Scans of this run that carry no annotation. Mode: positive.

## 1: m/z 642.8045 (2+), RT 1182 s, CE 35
317.0389, 5 / 318.0663, 6 / 397.1960, 6 / 398.3856, 7 / 429.2032, 7 / 430.2983, 19 /
449.2398, 5 / 479.1488, 23 / 480.2209, 100 / 490.4202, 5 / 598.6163, 5 / 614.2812, 4 /
624.2933, 10 / 625.3445, 6

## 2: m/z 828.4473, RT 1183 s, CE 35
606.3256, 31 / 666.2506, 100 / 750.4536, 4 / 768.3344, 38 / 810.3801, 5

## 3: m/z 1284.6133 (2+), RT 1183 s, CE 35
444.3632, 12 / 504.4013, 6 / 588.5781, 8 / 606.3878, 36 / 666.4465, 13 / 768.3528, 23 /
828.4250, 7 / 930.4752, 9 / 1062.5271, 31 / 1092.2781, 7 / 1122.4817, 100 / 1206.4744, 6 /
1224.4025, 71 / 1266.5571, 12

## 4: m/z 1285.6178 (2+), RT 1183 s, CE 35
444.3385, 8 / 606.3409, 8 / 666.3622, 5 / 1062.3969, 19 / 1063.3724, 7 / 1122.4104, 100 /
1123.4089, 27 / 1203.8179, 4 / 1224.4956, 11 / 1225.4553, 9

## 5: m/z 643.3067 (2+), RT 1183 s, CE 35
344.2131, 39 / 430.5632, 53 / 478.2572, 38 / 480.1674, 86 / 481.1269, 71 / 561.8489, 49 /
568.6776, 79 / 584.2222, 36 / 585.0721, 43 / 585.9084, 61 / 624.7266, 93 / 626.3740, 31 /
793.2791, 100 / 912.7739, 86

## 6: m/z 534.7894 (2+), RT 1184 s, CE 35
267.0271, 39 / 358.3068, 29 / 371.9506, 29 / 372.8486, 60 / 387.1477, 100 / 443.3126, 26 /
469.3483, 36 / 499.8892, 27 / 516.4403, 44 / 517.1674, 28 / 567.2011, 31 / 772.5269, 32 /
943.6907, 29 / 1030.4808, 68

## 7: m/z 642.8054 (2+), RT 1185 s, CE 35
293.1592, 8 / 398.2133, 10 / 428.2946, 9 / 429.2604, 13 / 430.3560, 11 / 459.6934, 8 /
479.2852, 14 / 480.2773, 100 / 606.4435, 8 / 610.2792, 12 / 615.3664, 15 / 624.3983, 9 /
744.4420, 8 / 911.4280, 9

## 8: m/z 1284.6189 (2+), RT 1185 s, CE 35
444.1216, 6 / 504.3955, 9 / 606.3856, 15 / 666.4111, 16 / 768.4714, 20 / 828.4496, 10 /
930.2703, 6 / 990.4147, 5 / 1062.4652, 32 / 1121.9480, 18 / 1122.5524, 100 / 1206.5120, 5 /
1224.4576, 64 / 1266.8163, 5

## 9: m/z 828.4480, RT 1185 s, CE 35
606.3320, 28 / 666.2517, 100 / 768.3865, 27

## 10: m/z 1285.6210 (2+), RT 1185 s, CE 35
444.2181, 8 / 445.3127, 5 / 606.3776, 15 / 607.4260, 14 / 666.3063, 8 / 768.3309, 8 /
769.4760, 11 / 1062.3689, 27 / 1063.3408, 28 / 1122.3958, 87 / 1123.5004, 100 / 1224.4557, 14 /
1225.5206, 41 / 1267.3051, 7

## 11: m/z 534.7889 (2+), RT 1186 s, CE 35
163.1481, 40 / 255.2906, 62 / 276.0690, 44 / 345.1259, 37 / 435.3772, 40 / 481.3709, 100 /
492.7459, 42 / 517.1330, 49 / 520.5693, 59 / 526.4117, 53 / 659.6732, 42 / 801.3218, 62 /
943.5876, 75 / 1030.5253, 67

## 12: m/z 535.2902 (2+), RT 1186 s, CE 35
339.2949, 31 / 345.0226, 37 / 363.0385, 35 / 379.3674, 41 / 457.9177, 28 / 468.9559, 100 /
469.7759, 69 / 517.4471, 56 / 525.9717, 38 / 527.0858, 59 / 576.3953, 29 / 1030.5339, 66 /
1031.4469, 53 / 1032.7795, 31

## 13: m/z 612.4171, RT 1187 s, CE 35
367.8213, 29 / 381.7682, 35 / 399.4808, 26 / 437.3635, 28 / 449.2088, 45 / 450.2736, 52 /
451.1560, 74 / 465.0061, 100 / 536.0984, 84 / 544.7833, 96 / 580.4348, 49 / 588.3784, 34 /
594.4528, 73 / 602.8882, 33

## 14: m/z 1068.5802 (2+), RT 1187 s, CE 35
432.4017, 6 / 1032.5421, 20 / 1050.4506, 100

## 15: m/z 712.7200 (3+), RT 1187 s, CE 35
256.9271, 25 / 510.2118, 76 / 534.8020, 69 / 541.2383, 24 / 564.8166, 26 / 600.3413, 51 /
626.9625, 38 / 641.2869, 30 / 650.3947, 24 / 667.1280, 27 / 668.0327, 29 / 682.1494, 35 /
694.4914, 100 / 894.3077, 28

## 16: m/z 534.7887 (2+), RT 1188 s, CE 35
199.3132, 44 / 255.1469, 83 / 307.0120, 49 / 387.1381, 100 / 387.8022, 47 / 405.8555, 61 /
420.9506, 41 / 460.3045, 67 / 468.4406, 43 / 507.4147, 45 / 516.4234, 98 / 520.4311, 51 /
753.5452, 76 / 1030.6354, 36

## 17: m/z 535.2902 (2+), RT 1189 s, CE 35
358.4713, 25 / 363.3473, 75 / 404.4486, 18 / 414.5651, 17 / 453.7542, 17 / 457.3829, 48 /
468.8988, 63 / 480.4109, 20 / 520.3923, 94 / 527.2703, 22 / 569.6062, 18 / 1013.5020, 20 /
1030.4775, 100 / 1031.7017, 23

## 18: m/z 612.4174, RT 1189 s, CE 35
397.4613, 19 / 449.3662, 39 / 450.1965, 43 / 451.2978, 87 / 464.9695, 18 / 532.2745, 42 /
535.6818, 43 / 536.4341, 100 / 544.7441, 30 / 545.3568, 68 / 574.1766, 41 / 582.9756, 45 /
594.0795, 21 / 603.2259, 46

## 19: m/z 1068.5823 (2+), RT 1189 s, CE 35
760.2778, 17 / 1032.5105, 10 / 1049.2419, 14 / 1050.5140, 100

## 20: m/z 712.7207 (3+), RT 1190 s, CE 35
216.2460, 77 / 315.6810, 56 / 387.9274, 47 / 428.7487, 76 / 464.5399, 47 / 543.5968, 48 /
566.6321, 42 / 612.9291, 61 / 631.5202, 40 / 687.9331, 76 / 694.9264, 86 / 698.6435, 64 /
874.2397, 100 / 981.5393, 50

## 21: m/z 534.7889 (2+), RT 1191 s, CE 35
331.5029, 20 / 363.0090, 18 / 363.6251, 22 / 378.3321, 19 / 387.0354, 43 / 457.4365, 17 /
468.8433, 37 / 504.4254, 22 / 516.2432, 22 / 520.4675, 100 / 525.9153, 25 / 594.2031, 57 /
1030.4927, 65 / 1039.5522, 17

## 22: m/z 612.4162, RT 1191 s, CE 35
400.3574, 39 / 445.7557, 20 / 448.3214, 17 / 449.4934, 30 / 450.3848, 55 / 451.2724, 15 /
532.3161, 24 / 536.1832, 96 / 545.0731, 100 / 566.1638, 23 / 580.1982, 19 / 584.8516, 26 /
594.0972, 18 / 603.4178, 26

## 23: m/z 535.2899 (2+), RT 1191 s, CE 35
310.3074, 35 / 363.3658, 51 / 388.1703, 25 / 388.8262, 21 / 457.3574, 47 / 468.8618, 40 /
520.2966, 69 / 526.0986, 92 / 526.9155, 32 / 576.5321, 22 / 736.4533, 48 / 1030.4607, 100 /
1031.4082, 27 / 1032.6420, 70

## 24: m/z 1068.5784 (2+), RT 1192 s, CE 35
1032.4880, 17 / 1050.4773, 100

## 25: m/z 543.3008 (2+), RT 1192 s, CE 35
329.2250, 12 / 363.5810, 10 / 378.9554, 10 / 395.8942, 48 / 457.2454, 100 / 457.8530, 41 /
461.8338, 24 / 472.4204, 12 / 476.8525, 36 / 477.8776, 20 / 512.8496, 83 / 534.4241, 14 /
875.4185, 14 / 876.2617, 14

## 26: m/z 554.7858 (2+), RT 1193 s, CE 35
224.2002, 21 / 392.2343, 55 / 422.9854, 100 / 426.2394, 26 / 468.1305, 30 / 478.8840, 38 /
479.9716, 38 / 533.7866, 23 / 536.4244, 23 / 538.4251, 29 / 577.8203, 24 / 668.4476, 28 /
717.8167, 43 / 727.1324, 27

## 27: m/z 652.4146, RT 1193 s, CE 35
557.3729, 5 / 574.3395, 43 / 591.3504, 6 / 592.3630, 13 / 605.1540, 17 / 634.2847, 100

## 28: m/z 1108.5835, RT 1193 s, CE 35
1048.3846, 9 / 1090.4781, 100

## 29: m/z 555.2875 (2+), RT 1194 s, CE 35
305.3478, 12 / 374.5637, 11 / 393.4818, 26 / 394.5827, 100 / 399.1843, 15 / 405.1025, 35 /
407.3062, 20 / 423.0591, 35 / 454.3371, 34 / 474.2098, 26 / 479.8190, 15 / 538.1176, 24 /
577.2042, 23 / 816.5060, 14

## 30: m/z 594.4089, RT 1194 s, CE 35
576.3676, 100

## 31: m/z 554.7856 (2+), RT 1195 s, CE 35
320.3514, 28 / 358.0718, 66 / 392.2382, 68 / 423.0881, 100 / 426.3660, 30 / 428.2911, 27 /
458.3488, 76 / 468.0383, 33 / 481.2268, 52 / 510.6165, 32 / 567.3482, 47 / 677.0821, 62 /
690.1467, 71 / 1106.8165, 27

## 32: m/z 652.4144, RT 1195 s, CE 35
557.3176, 5 / 574.3531, 55 / 591.8940, 4 / 592.5450, 12 / 605.2753, 22 / 633.5930, 9 /
634.2790, 100

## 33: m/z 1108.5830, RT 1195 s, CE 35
1048.4260, 10 / 1090.4863, 100

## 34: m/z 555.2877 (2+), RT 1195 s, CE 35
344.9451, 51 / 376.3993, 21 / 393.3865, 26 / 394.4491, 100 / 404.9535, 15 / 423.0524, 76 /
528.8650, 30 / 533.8060, 33 / 537.2523, 20 / 538.2986, 52 / 540.2667, 22 / 632.2003, 21 /
659.3430, 16 / 741.6368, 16

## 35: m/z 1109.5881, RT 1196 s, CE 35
1048.4376, 12 / 1049.5271, 7 / 1090.4575, 100 / 1091.4678, 73

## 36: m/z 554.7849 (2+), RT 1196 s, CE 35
239.4096, 25 / 284.7312, 35 / 357.4684, 31 / 392.3777, 56 / 423.1808, 100 / 439.5591, 40 /
473.4478, 30 / 533.4778, 46 / 537.2766, 29 / 538.3587, 31 / 548.2393, 43 / 688.6531, 35 /
701.7258, 41 / 847.3746, 28

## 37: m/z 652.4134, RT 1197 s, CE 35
557.3165, 5 / 574.3764, 51 / 592.3896, 14 / 605.2165, 18 / 633.6940, 14 / 634.2943, 100

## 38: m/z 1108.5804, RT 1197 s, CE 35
1048.4402, 11 / 1090.4325, 100

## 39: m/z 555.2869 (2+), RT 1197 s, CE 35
157.2497, 16 / 363.2633, 11 / 376.2253, 30 / 393.3149, 16 / 394.3514, 100 / 423.2659, 69 /
462.3715, 19 / 472.4691, 16 / 488.5944, 26 / 524.3531, 15 / 527.0637, 9 / 531.1086, 10 /
537.3127, 24 / 538.3383, 57

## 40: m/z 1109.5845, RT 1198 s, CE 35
1048.5127, 12 / 1049.5558, 12 / 1090.4800, 91 / 1091.4514, 100

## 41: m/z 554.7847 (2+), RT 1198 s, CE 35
345.3542, 17 / 422.9351, 12 / 473.5353, 25 / 504.8556, 18 / 538.2391, 100 / 548.3120, 12 /
567.9660, 18 / 600.6916, 19 / 608.6559, 14 / 623.2456, 16 / 652.9863, 12 / 677.3676, 13 /
690.8409, 29 / 691.9745, 12

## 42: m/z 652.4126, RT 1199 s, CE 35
435.0787, 4 / 557.3438, 6 / 574.3030, 52 / 591.3542, 11 / 592.3749, 24 / 605.2805, 19 /
633.6401, 19 / 634.2565, 100

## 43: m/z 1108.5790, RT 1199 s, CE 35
1047.5425, 7 / 1048.5571, 14 / 1089.8889, 9 / 1090.5073, 100

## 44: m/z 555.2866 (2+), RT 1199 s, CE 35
363.1071, 36 / 376.0798, 16 / 393.1684, 13 / 394.4744, 100 / 407.4386, 32 / 490.6127, 19 /
510.1528, 16 / 536.3345, 30 / 538.2806, 91 / 539.6624, 23 / 545.8238, 17 / 692.1376, 36 /
693.0824, 14 / 735.0298, 32

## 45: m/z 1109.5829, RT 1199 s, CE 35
443.2740, 5 / 1048.5270, 15 / 1049.5297, 21 / 1090.4307, 62 / 1091.4487, 100

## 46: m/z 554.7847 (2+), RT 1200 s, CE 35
393.0376, 38 / 407.1260, 45 / 423.0287, 47 / 461.5750, 46 / 488.4113, 33 / 538.6035, 71 /
548.3582, 100 / 575.6511, 29 / 611.8445, 42 / 623.0040, 60 / 632.7269, 29 / 676.5616, 36 /
693.0140, 29 / 734.0768, 37

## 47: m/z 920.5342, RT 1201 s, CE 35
902.4434, 100

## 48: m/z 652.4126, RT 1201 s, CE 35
545.3004, 6 / 574.3333, 24 / 591.4211, 23 / 592.4088, 100 / 605.2287, 5 / 634.1939, 39

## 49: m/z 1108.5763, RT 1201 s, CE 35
1030.5457, 7 / 1047.5963, 17 / 1048.4327, 96 / 1089.9147, 21 / 1090.5806, 100

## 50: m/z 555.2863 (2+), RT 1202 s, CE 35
363.2637, 9 / 364.3098, 13 / 365.1509, 17 / 375.2534, 15 / 376.4240, 29 / 394.4767, 100 /
418.8065, 12 / 473.8420, 17 / 488.8483, 14 / 519.1405, 12 / 537.3347, 12 / 538.3844, 22 /
545.6747, 16 / 601.3882, 14

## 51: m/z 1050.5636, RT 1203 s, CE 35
414.3584, 9 / 576.4354, 6 / 1032.4906, 100

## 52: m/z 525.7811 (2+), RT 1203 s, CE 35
338.3546, 18 / 344.2305, 100 / 346.2648, 39 / 435.3586, 22 / 439.3595, 17 / 458.7348, 33 /
475.0927, 42 / 480.2238, 27 / 494.2446, 21 / 505.1938, 73 / 508.6170, 40 / 574.3695, 19 /
875.3962, 50 / 1012.5728, 13

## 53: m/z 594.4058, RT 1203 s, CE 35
576.4557, 100 / 577.3265, 8

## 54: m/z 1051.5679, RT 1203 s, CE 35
414.3732, 4 / 415.3669, 7 / 577.3774, 4 / 1032.8934, 18 / 1033.5298, 100

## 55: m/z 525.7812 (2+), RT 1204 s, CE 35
231.0567, 24 / 246.0278, 29 / 344.1522, 100 / 361.4543, 30 / 364.4157, 23 / 458.0080, 52 /
489.3243, 23 / 493.3204, 23 / 496.8800, 79 / 507.4257, 86 / 508.4396, 34 / 509.6772, 46 /
584.3621, 42 / 1012.6240, 33

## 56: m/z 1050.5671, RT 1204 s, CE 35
414.3926, 9 / 576.3308, 5 / 1032.5081, 100

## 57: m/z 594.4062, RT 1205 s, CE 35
576.4122, 100 / 577.3727, 7

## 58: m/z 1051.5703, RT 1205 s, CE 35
414.3861, 5 / 415.3861, 6 / 577.4329, 5 / 1032.9658, 31 / 1033.5728, 100

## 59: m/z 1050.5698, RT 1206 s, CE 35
414.3678, 9 / 576.4317, 7 / 1032.4480, 100

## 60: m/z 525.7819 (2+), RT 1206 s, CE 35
242.1769, 55 / 294.2173, 32 / 308.1863, 25 / 344.1490, 100 / 344.7853, 17 / 364.1437, 42 /
452.2068, 23 / 465.2032, 37 / 488.8010, 44 / 489.7111, 12 / 490.5200, 29 / 507.3697, 61 /
508.3321, 17 / 691.8440, 21

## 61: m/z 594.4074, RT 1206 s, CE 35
576.4124, 100 / 577.3781, 6

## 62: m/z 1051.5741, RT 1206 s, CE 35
414.4108, 4 / 415.3238, 4 / 1032.5100, 8 / 1033.4867, 100

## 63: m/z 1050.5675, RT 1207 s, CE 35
414.3465, 8 / 576.4985, 5 / 1032.4836, 100

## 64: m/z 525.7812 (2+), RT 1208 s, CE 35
309.3234, 42 / 344.3058, 70 / 345.0605, 43 / 351.5210, 54 / 364.2802, 35 / 387.0380, 52 /
412.9858, 47 / 454.1013, 62 / 457.3887, 67 / 465.1628, 35 / 483.2315, 100 / 497.9473, 37 /
507.5297, 70 / 573.5627, 68

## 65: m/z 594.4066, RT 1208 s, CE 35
576.3863, 100 / 577.3483, 6

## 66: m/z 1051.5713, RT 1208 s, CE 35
414.3492, 5 / 415.4370, 5 / 1032.5602, 21 / 1033.4493, 100

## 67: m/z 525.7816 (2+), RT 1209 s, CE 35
160.1012, 30 / 189.1940, 19 / 326.0835, 18 / 329.7273, 19 / 335.0463, 35 / 375.2988, 68 /
444.5130, 46 / 454.0981, 41 / 455.8860, 35 / 498.0416, 100 / 508.4242, 42 / 511.8102, 29 /
553.0546, 40 / 567.3688, 22

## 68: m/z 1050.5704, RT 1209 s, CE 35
414.3428, 8 / 576.3307, 6 / 1032.4358, 100

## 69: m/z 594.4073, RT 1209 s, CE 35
576.4279, 100 / 577.3438, 6

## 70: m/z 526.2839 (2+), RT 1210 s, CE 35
326.2018, 16 / 364.1822, 11 / 439.2666, 10 / 451.7493, 16 / 453.3228, 19 / 461.0128, 12 /
467.2623, 17 / 491.3118, 11 / 498.2763, 11 / 508.0655, 17 / 511.0441, 61 / 517.9078, 100 /
731.4802, 34 / 875.3630, 40

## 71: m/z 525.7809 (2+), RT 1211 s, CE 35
189.3059, 23 / 297.2404, 31 / 307.3164, 24 / 331.3152, 63 / 350.3326, 27 / 361.1437, 21 /
394.3292, 30 / 444.4063, 100 / 447.0258, 31 / 459.8109, 26 / 471.6258, 83 / 508.2419, 41 /
659.2167, 49 / 875.3516, 57

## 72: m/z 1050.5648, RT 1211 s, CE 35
414.3837, 8 / 432.4187, 5 / 576.3876, 6 / 1032.4412, 100

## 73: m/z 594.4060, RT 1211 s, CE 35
576.4161, 100 / 577.2581, 7

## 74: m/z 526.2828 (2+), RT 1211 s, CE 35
222.2331, 28 / 239.9999, 31 / 308.0938, 25 / 329.2700, 32 / 344.2449, 23 / 364.0924, 24 /
371.2236, 47 / 379.2449, 44 / 407.5170, 23 / 459.9694, 85 / 460.9700, 22 / 498.4501, 67 /
499.3080, 25 / 517.9180, 100

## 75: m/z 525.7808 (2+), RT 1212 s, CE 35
344.2337, 56 / 412.6264, 35 / 417.4372, 52 / 429.6980, 35 / 436.0453, 54 / 445.2966, 72 /
476.9460, 92 / 479.4172, 40 / 489.4337, 72 / 494.3829, 43 / 507.5435, 100 / 508.4592, 34 /
681.6406, 38 / 831.0977, 51

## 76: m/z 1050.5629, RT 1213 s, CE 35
414.3818, 8 / 576.4899, 6 / 1032.5227, 100

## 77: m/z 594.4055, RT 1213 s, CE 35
575.6337, 11 / 576.4034, 100 / 577.2700, 7

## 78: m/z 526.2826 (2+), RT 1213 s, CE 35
279.3256, 20 / 326.6384, 45 / 344.4235, 33 / 364.2756, 36 / 380.1360, 29 / 396.2250, 36 /
446.0583, 22 / 460.8326, 47 / 478.8288, 53 / 508.2534, 100 / 509.4562, 59 / 510.0838, 30 /
517.9529, 92 / 760.1647, 27

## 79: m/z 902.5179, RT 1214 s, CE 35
884.4829, 100 / 885.3396, 4

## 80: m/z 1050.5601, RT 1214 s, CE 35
414.3535, 9 / 432.3734, 4 / 576.4727, 7 / 594.3573, 4 / 1031.8245, 13 / 1032.4943, 100

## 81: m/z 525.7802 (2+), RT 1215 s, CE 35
217.1496, 21 / 244.9983, 52 / 281.2083, 44 / 298.9344, 28 / 344.2599, 100 / 362.5385, 19 /
379.0034, 28 / 452.5942, 26 / 475.5143, 35 / 479.0549, 37 / 507.1931, 49 / 508.3171, 19 /
517.7747, 20 / 706.0198, 19

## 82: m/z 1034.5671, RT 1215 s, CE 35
398.3481, 5 / 902.4581, 12 / 1016.4692, 100

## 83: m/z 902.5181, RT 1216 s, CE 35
884.5397, 100

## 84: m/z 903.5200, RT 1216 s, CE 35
885.4825, 100

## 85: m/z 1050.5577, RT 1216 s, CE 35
414.2702, 8 / 576.4424, 6 / 1032.4532, 100

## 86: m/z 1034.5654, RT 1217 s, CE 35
902.5175, 14 / 1016.5355, 100

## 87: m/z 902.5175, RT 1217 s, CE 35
884.4709, 100

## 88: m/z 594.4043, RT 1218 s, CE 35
576.3995, 100 / 577.3510, 7

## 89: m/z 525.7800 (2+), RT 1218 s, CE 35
281.2073, 38 / 289.4251, 29 / 344.1211, 75 / 361.0479, 24 / 444.1309, 57 / 452.4080, 26 /
459.7225, 57 / 465.3272, 40 / 472.9889, 23 / 479.4982, 26 / 489.5114, 25 / 503.1332, 25 /
507.0568, 100 / 507.6653, 31

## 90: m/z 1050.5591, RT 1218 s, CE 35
414.3633, 8 / 576.3867, 6 / 1031.8738, 12 / 1032.5001, 100

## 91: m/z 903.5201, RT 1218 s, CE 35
885.4085, 100

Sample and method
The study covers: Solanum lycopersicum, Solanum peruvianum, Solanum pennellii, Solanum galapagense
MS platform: LTQ-FT (Thermo Fisher Scientific)
Sample: tissue: fruit; cultivar: LA0716; organism: Solanum pennellii
Project: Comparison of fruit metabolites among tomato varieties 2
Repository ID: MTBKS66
